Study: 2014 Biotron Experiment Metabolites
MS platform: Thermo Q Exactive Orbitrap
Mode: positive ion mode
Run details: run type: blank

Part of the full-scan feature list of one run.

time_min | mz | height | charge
14.47 | 101.072 | 1.3e7 | -
14.50 | 195.175 | 9.1e5 | 1
14.50 | 177.164 | 6.2e5 | 1
14.52 | 83.061 | 4.2e7 | -
14.53 | 101.071 | 1.3e7 | -
14.53 | 83.061 | 4.1e7 | -
14.57 | 101.072 | 1.3e7 | -
14.57 | 105.043 | 4.9e6 | -
14.61 | 83.061 | 4.1e7 | -
14.64 | 83.061 | 4.0e7 | -
14.66 | 101.072 | 1.3e7 | -
14.72 | 83.061 | 4.1e7 | -
14.72 | 447.314 | 6.9e5 | -
14.73 | 101.072 | 1.3e7 | -
14.74 | 297.242 | 6.9e5 | 1
14.76 | 101.072 | 1.4e7 | -
14.81 | 83.061 | 4.6e7 | -
14.81 | 105.043 | 5.1e6 | -
14.85 | 101.072 | 1.3e7 | -
14.86 | 279.159 | 9.0e5 | 1
14.89 | 101.072 | 1.3e7 | -
14.89 | 105.043 | 4.9e6 | -
14.93 | 101.072 | 1.4e7 | -
14.93 | 105.043 | 4.9e6 | -
14.99 | 101.072 | 1.4e7 | -
15.00 | 105.043 | 4.7e6 | -
15.04 | 83.061 | 4.0e7 | -
15.07 | 101.072 | 1.4e7 | -
15.07 | 105.043 | 4.9e6 | -
15.10 | 83.061 | 4.2e7 | -
15.11 | 105.043 | 4.9e6 | -
15.11 | 101.072 | 1.3e7 | -
15.13 | 101.072 | 1.4e7 | -
15.16 | 83.061 | 4.2e7 | -
15.17 | 101.072 | 1.4e7 | -
15.18 | 127.039 | 1.8e6 | -
15.18 | 129.055 | 5.9e5 | -
15.19 | 111.045 | 1.7e6 | -
15.19 | 105.043 | 5.2e6 | -
15.24 | 83.061 | 4.1e7 | -
15.24 | 101.072 | 1.4e7 | -
15.28 | 83.061 | 4.0e7 | -
15.31 | 105.043 | 5.4e6 | -
15.32 | 83.061 | 4.1e7 | -
15.32 | 101.072 | 1.4e7 | -
15.36 | 101.071 | 1.4e7 | -
15.40 | 280.264 | 7.7e5 | -
15.41 | 83.061 | 4.2e7 | -
15.44 | 101.072 | 1.4e7 | -
15.47 | 83.061 | 4.2e7 | -
15.48 | 105.043 | 5.4e6 | -
15.50 | 101.071 | 1.4e7 | -
15.53 | 83.061 | 4.1e7 | -
15.53 | 782.569 | 1.6e6 | -
15.54 | 101.072 | 1.4e7 | -
15.58 | 105.043 | 5.5e6 | -
15.61 | 783.572 | 7.4e5 | -
15.62 | 83.061 | 4.2e7 | -
15.63 | 101.072 | 1.5e7 | -
15.65 | 83.061 | 4.1e7 | -
15.66 | 101.072 | 1.5e7 | -
15.66 | 105.043 | 5.7e6 | -
15.74 | 101.072 | 1.4e7 | -
15.74 | 110.020 | 3.7e6 | -
15.77 | 83.061 | 4.1e7 | -
15.78 | 105.043 | 5.7e6 | -
15.80 | 83.061 | 4.0e7 | -
15.82 | 101.071 | 1.5e7 | -
15.84 | 101.071 | 1.4e7 | -
15.87 | 101.071 | 1.5e7 | -
15.88 | 83.061 | 4.1e7 | -
15.90 | 101.071 | 1.4e7 | -
15.98 | 101.071 | 1.4e7 | -
16.03 | 101.071 | 1.5e7 | -
16.03 | 105.043 | 6.0e6 | -
16.07 | 101.072 | 1.5e7 | -
16.11 | 83.061 | 4.0e7 | -
16.12 | 101.072 | 1.5e7 | -
16.14 | 434.230 | 1.1e6 | -
16.16 | 110.020 | 3.9e6 | -
16.17 | 83.061 | 4.0e7 | -
16.19 | 83.061 | 4.0e7 | -
16.22 | 101.072 | 1.5e7 | -
16.22 | 105.043 | 6.1e6 | -
16.24 | 101.072 | 1.4e7 | -
16.29 | 101.071 | 1.5e7 | -
16.29 | 256.264 | 6.8e5 | 1
16.34 | 101.071 | 1.5e7 | -
16.38 | 105.043 | 6.0e6 | -
16.39 | 282.280 | 3.1e6 | 1
16.40 | 565.427 | 4.8e5 | -
16.44 | 101.071 | 1.5e7 | 1
16.46 | 105.043 | 5.9e6 | -
16.48 | 110.020 | 4.1e6 | -
16.50 | 83.061 | 3.8e7 | -
16.53 | 110.020 | 4.1e6 | -
16.55 | 101.072 | 1.5e7 | -
16.56 | 101.071 | 1.5e7 | 1
16.59 | 83.061 | 4.3e7 | -
16.61 | 101.072 | 1.6e7 | -
